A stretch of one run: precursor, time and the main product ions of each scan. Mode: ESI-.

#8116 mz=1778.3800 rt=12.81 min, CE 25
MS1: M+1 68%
78.9583:117 84.3157:79 89.0236:123 134.0504:105 168.6664:110 174.9561:424 222.0786:102 242.8437:94 268.1113:91 303.0196:107 312.7022:95 353.6893:107 769.0955:108 771.6422:999 772.6464:964 809.6226:115 944.7070:277 945.7062:162 1293.8859:125

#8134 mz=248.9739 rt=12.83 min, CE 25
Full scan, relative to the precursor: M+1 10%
112.9849:36 125.1633:6 248.9739:999

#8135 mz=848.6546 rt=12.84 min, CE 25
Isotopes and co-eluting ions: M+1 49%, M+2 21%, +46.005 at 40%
78.9586:58 102.9294:47 168.0430:175 305.8665:49 327.2351:77 329.2432:51 331.2695:57 335.2965:999 340.3334:57 347.9049:45 376.4048:46 462.2996:75 554.8807:60 608.4366:59 771.6443:249 780.5941:258 788.6186:54 798.6614:778

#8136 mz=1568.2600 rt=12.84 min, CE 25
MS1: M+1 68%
109.3165:32 160.3239:30 307.2655:124 307.3399:29 319.8130:29 335.2517:55 335.2970:999 336.3004:336 350.6895:33 436.2840:61 616.2469:36 698.3962:33 718.4180:38 754.5793:234 755.5804:189 780.6006:67 781.5966:97

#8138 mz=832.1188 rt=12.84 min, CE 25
78.9581:128 168.0428:362 771.6412:999 772.6448:611

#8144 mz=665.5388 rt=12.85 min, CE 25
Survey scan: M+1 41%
131.6457:944 225.9475:979 419.7868:999

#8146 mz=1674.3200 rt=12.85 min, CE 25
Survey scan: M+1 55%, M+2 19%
78.9581:195 112.9851:49 130.1552:50 168.0428:230 244.8749:43 258.6878:50 280.2834:44 281.2512:219 337.3125:80 363.3304:70 376.1139:44 547.9001:58 771.6401:999 772.6432:758 797.6556:664 798.6619:596 799.6561:83 800.6512:59 801.6273:62 826.6328:101 997.6460:58 1085.9465:51

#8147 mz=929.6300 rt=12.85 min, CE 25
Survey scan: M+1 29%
112.9849:999 155.0989:40 212.1801:42 219.8492:50 267.9857:42 456.1725:46

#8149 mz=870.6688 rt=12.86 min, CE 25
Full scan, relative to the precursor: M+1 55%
78.9582:370 89.0236:190 112.9853:104 152.9956:810 175.0871:108 281.2504:450 283.2651:389 305.2488:710 307.2647:144 333.2819:412 335.2973:485 361.3130:261 363.3323:140 365.3440:999 417.2437:178 419.2561:162 501.3399:501 519.3483:110 616.0474:100 644.5990:142 783.5919:837 784.5987:108 810.6381:751 824.6644:261

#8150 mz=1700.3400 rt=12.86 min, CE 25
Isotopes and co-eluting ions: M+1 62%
78.2538:77 78.9580:153 104.9395:81 112.9847:120 140.6369:83 168.0422:221 186.6686:79 268.5137:77 281.2486:322 337.3172:89 443.4232:101 589.5283:89 652.0550:84 771.6396:534 772.6393:469 797.6568:999 798.6610:959 1070.7131:91 1102.8129:93 1392.0514:91 1590.0775:91

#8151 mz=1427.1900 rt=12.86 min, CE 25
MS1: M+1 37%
143.9087:500 190.8925:563 202.9957:542 273.1880:520 426.1568:518 558.6807:572 624.8928:595 771.6498:814 772.6434:999 882.8429:639

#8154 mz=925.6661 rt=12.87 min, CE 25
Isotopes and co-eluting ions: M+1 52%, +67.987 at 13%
112.9849:999 797.6576:104

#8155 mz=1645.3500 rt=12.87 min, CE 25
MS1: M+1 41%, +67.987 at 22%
75.7850:21 77.7093:27 78.9581:213 102.7206:23 110.3551:21 168.0429:305 348.7526:32 418.3304:26 726.6039:26 771.6429:985 772.6456:837 797.6574:999 798.6606:917

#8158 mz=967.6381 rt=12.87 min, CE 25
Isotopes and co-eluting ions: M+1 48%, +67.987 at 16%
112.9849:999 180.9729:90 301.9478:44 660.8954:20 771.6402:111

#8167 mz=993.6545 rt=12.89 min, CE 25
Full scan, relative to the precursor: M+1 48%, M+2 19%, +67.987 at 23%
112.9849:999 180.9727:109 797.6590:106

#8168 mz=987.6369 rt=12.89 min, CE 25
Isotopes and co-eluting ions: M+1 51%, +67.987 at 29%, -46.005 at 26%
146.9609:269 174.9559:999

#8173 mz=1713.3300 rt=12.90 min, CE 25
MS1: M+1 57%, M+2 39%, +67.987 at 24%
78.9582:52 112.9849:999 235.7447:30 382.0958:31 433.8174:34 469.9261:34 531.7720:30 771.6404:74 772.6505:85 783.6100:33 797.6556:126 798.6659:99 799.6608:44 1091.8931:35 1566.6702:38

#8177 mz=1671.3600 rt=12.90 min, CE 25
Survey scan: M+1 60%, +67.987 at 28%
78.9582:112 168.0425:160 797.6572:999 798.6608:967

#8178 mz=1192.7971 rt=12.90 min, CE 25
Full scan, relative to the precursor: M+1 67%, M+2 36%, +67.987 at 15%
81.9127:154 82.9533:155 88.9548:146 89.0237:907 101.0234:699 113.0236:424 113.0455:150 119.0343:292 128.8961:170 143.0346:635 161.0447:766 174.9547:300 179.0559:999 221.0665:592 263.0788:224 320.2626:143 499.2184:164 546.1678:181 660.6348:397 822.6829:232 1146.7883:918

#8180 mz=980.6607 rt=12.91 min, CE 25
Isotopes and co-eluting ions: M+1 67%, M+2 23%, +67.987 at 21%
112.9848:999 211.1465:46 301.9493:85 401.8203:46 704.1246:53

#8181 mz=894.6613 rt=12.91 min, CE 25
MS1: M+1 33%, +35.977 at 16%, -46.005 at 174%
255.2337:970 301.2169:206 301.8973:92 302.9244:78 329.2495:499 331.2663:273 359.2961:151 360.2970:98 579.0276:101 591.0047:95 633.3627:97 783.6786:98 834.6530:999

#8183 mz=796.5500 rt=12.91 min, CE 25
78.9581:63 140.0104:36 168.0425:113 219.0297:27 281.2497:535 294.0516:26 305.2496:999 309.2810:110 311.2968:312 321.2801:115 333.2841:50 335.2962:119 508.3410:71 728.5624:148

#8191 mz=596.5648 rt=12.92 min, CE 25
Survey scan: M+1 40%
81.9230:367 109.0100:451 133.9747:424 249.7327:385 301.9469:999 435.0558:425

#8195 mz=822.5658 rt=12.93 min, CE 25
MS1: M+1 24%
86.9778:68 168.0434:116 217.8019:108 279.2351:157 281.2505:110 303.2342:191 305.2498:583 307.2653:999 309.2835:128 335.2961:986 337.3134:204 582.0618:76 586.3357:72 721.0997:74 754.5807:598 772.6359:402

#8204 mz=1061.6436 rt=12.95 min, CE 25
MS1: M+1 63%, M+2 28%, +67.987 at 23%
112.9848:999 143.0332:35 180.9729:99 198.1842:29 232.9128:28 248.9614:66 301.9470:68 795.7847:30 842.2831:30

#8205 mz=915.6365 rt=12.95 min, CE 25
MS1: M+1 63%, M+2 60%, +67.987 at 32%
82.0802:40 86.9202:44 102.9560:999 135.8248:55 168.0422:45 212.1466:44 281.2498:82 282.2517:103 283.2551:65 320.9263:47 364.3315:73 518.2730:52 569.7538:52 771.6392:74 797.6568:170 843.8636:52 858.9426:52

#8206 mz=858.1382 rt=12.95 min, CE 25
78.9582:118 168.0428:330 797.6569:999 798.6604:539

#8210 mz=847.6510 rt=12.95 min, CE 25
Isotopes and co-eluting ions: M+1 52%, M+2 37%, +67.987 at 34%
78.9583:66 168.0429:195 301.9490:26 797.6579:999

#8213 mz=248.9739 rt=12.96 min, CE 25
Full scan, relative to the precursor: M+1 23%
112.9849:145 126.9041:6 232.2088:6 248.9739:999

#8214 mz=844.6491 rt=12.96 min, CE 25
78.9582:385 89.0238:288 101.0235:225 113.0242:88 119.0346:232 152.9955:703 179.0555:84 253.2186:138 279.2346:182 281.2491:475 283.2660:231 307.2647:607 309.2804:115 335.2968:999 337.3105:100 339.3286:871 367.3600:435 389.2073:72 417.2402:135 419.2620:102 422.4008:513 475.3235:544 493.3339:174 503.3539:286 682.6335:96 757.5788:913 784.6288:883 798.6508:117

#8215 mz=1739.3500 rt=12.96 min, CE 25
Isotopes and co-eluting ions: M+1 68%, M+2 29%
77.6148:22 77.6522:20 78.9581:24 82.2102:20 112.9849:999 113.9880:40 119.0885:21 162.8657:20 168.0430:27 182.4198:20 182.9666:26 208.9848:22 223.8086:22 237.6459:25 359.2587:21 597.5569:24 797.6544:227 798.6640:182

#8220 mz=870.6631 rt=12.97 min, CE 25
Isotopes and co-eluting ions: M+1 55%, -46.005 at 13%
78.9581:105 89.0233:55 101.0236:71 152.9951:264 251.8681:46 281.2497:127 283.2670:57 305.2498:999 333.2811:740 333.3255:49 335.2975:116 365.3430:236 419.2602:55 494.3646:88 501.3386:170 519.3467:54 644.6027:54 738.1462:41 783.5948:268 810.6423:671 824.6670:149 845.9250:51

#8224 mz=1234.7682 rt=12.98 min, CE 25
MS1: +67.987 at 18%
76.0100:139 89.0238:168 101.0235:229 112.9849:999 161.0447:156 301.8983:264 634.6165:151 1120.7772:475

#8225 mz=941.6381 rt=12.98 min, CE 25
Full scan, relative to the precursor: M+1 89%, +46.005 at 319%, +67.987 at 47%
112.9848:188 128.9592:469 168.0433:116 249.1638:119 721.4576:148 797.6564:999

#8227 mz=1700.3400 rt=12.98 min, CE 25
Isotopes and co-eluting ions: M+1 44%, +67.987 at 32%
78.9583:105 92.5206:100 105.5350:100 107.9424:117 109.0383:117 168.0424:121 281.8413:104 301.9475:210 419.4508:128 454.4923:129 797.6567:999 798.6609:870 826.6298:169 1485.1821:115 1504.8418:126

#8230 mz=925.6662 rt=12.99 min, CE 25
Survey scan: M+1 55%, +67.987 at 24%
112.9849:999 797.6579:105

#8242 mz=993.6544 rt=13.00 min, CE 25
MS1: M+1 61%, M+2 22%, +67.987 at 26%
112.9849:999 180.9729:106 301.9000:28 797.6564:118

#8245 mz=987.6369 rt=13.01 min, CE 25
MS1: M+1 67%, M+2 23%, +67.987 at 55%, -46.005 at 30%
112.9847:57 116.0856:20 118.9654:49 146.9607:288 174.9558:999 690.5183:21

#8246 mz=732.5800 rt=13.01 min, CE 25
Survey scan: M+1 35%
112.9848:999 134.8194:30 255.2335:337 281.2519:44 282.2541:82 283.2610:42 301.9488:55

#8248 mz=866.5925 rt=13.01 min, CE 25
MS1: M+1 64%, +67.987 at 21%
78.9582:64 79.0973:53 152.9954:75 158.0867:46 196.0369:61 224.9586:46 260.8605:49 281.2493:999 285.7218:55 309.2809:851 337.3127:270 416.6738:53 696.3405:57 798.6056:526 866.5954:248

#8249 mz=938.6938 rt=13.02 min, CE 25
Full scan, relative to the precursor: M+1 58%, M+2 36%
112.9847:874 128.9593:183 170.9358:143 279.2343:999 281.2493:874 301.9463:286 307.2650:226 327.7991:144 389.3449:395 391.3594:564 442.0159:151 878.6658:731

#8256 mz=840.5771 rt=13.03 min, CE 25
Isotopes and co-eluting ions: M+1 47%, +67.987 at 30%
140.0114:36 196.0382:34 281.2494:107 283.2654:320 305.2484:24 309.2809:999 311.2979:33 480.3124:50 772.5884:395 840.5658:24

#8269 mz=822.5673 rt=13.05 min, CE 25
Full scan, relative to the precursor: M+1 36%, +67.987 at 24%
108.8984:41 132.1081:43 279.2333:66 281.2499:53 301.9049:51 303.2335:344 305.2490:99 307.2654:999 335.2977:179 339.3243:53 353.8237:43 754.5851:382 772.6331:56

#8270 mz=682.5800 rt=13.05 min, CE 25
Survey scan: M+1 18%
89.0236:999 126.8980:48 198.0938:45 219.0445:49 278.6992:55 301.9489:115 367.3594:54 540.5949:57 636.5936:66

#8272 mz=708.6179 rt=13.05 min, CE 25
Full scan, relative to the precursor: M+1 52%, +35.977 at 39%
89.0236:999 112.9849:75 146.1849:34 340.2882:105 419.1714:40

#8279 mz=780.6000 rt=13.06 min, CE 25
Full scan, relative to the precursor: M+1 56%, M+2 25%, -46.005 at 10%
115.9202:26 196.0379:22 301.9459:34 303.2344:23 305.2496:763 307.2659:53 333.2811:999 335.2970:280 335.3406:24 361.3141:50 446.3069:29 464.3163:93 474.3380:21 492.3488:36 514.9890:24 780.5947:337

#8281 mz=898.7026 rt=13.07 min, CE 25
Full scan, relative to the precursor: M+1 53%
87.0076:20 89.0236:999 112.9850:40 301.9030:25 646.6192:28 808.6705:27

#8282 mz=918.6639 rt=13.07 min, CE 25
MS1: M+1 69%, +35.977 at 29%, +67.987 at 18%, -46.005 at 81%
102.9560:147 121.1575:70 231.8086:68 283.2443:422 303.2347:90 304.2360:80 327.2338:999 530.4021:79 548.4112:251 723.9761:67 850.6359:73 858.6457:449 872.5684:76

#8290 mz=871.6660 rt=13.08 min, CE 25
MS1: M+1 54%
78.9582:61 152.9950:24 168.0428:190 301.9490:33 305.2487:31 306.2535:21 784.6046:20 811.6723:999

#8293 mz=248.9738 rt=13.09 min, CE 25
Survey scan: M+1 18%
112.9848:81 213.9214:15 248.9739:999

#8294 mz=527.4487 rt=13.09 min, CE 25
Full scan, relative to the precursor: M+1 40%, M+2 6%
110.8590:6 302.8015:8 462.2639:8 527.4488:999

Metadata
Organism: Homo sapiens
MS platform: ABI Sciex 6600 TripleTOF
Sample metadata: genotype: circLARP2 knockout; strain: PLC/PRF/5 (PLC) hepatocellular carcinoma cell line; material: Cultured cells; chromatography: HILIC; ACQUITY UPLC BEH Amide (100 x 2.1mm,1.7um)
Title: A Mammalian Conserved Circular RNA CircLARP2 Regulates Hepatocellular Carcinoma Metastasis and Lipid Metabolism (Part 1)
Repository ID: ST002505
